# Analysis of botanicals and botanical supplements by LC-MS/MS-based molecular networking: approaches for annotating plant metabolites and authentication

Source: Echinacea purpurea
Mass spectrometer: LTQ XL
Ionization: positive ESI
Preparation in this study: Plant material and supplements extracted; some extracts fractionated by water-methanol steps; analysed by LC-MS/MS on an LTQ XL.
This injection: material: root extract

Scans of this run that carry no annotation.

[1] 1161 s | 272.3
103.9 100
171.0 23
172.7 22
254.2 17
216.2 16
198.9 16
184.0 14
149.9 12
131.0 11
272.3 10
244.1 9
184.9 8
231.1 8
202.1 7

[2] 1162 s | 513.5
485.3 100
440.2 63
414.3 52
412.2 37
495.4 32
398.3 22
347.2 20
413.4 19
451.2 17
384.2 16
457.4 16
455.3 15
441.3 14
415.2 12

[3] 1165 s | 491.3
418.3 100
345.2 88
317.2 59
273.2 51
417.4 48
435.4 41
473.3 38
390.3 38
291.2 37
245.1 37
301.2 36
289.2 36
299.2 34
362.2 31

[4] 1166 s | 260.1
147.0 100
144.9 59
172.9 59
131.0 29
119.0 23
104.9 20
190.1 18
242.3 13
232.2 10
90.8 6
117.0 5
142.1 5
186.0 5
159.1 5

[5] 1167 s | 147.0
119.0 100
104.9 73
147.0 22
90.9 18
128.9 11
105.8 8
80.9 5

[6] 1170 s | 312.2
294.1 100
256.0 81
270.0 50
284.2 36
252.2 33
312.3 28
291.2 27
271.1 26
239.0 26
220.2 22
294.8 21
238.0 18
199.8 18
245.8 17

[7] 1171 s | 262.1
189.0 100
145.1 83
220.1 43
161.0 38
147.0 37
244.2 31
262.1 18
171.0 13
206.1 9
204.1 9
116.9 9
143.0 9
149.0 9
163.0 9

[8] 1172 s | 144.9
116.9 100
144.9 75
103.8 42
130.1 19
104.9 12
127.0 8
115.0 6
90.9 6

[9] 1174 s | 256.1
142.9 100
128.0 100
228.1 61
186.0 51
141.0 47
168.9 28
145.0 20
158.1 19
170.9 18
185.3 17
114.9 15
200.1 14
144.3 14
126.9 12

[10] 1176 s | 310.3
220.1 100
292.1 36
278.3 17
250.1 16
310.1 14
295.2 13
242.6 12
191.1 10
282.1 10
269.2 9
264.0 9
185.3 6
238.9 6
293.4 6

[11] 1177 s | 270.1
171.0 100
169.0 84
129.0 79
214.0 70
197.0 57
143.1 53
199.0 46
242.2 37
155.0 32
141.0 17
251.9 15
200.0 15
153.9 14
142.5 14

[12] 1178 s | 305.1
305.2 100
287.2 30
259.1 14
261.0 12
286.2 11
212.3 11
283.3 7
206.0 7
179.1 7
229.6 6
244.6 5
104.8 5
203.0 5
231.2 5
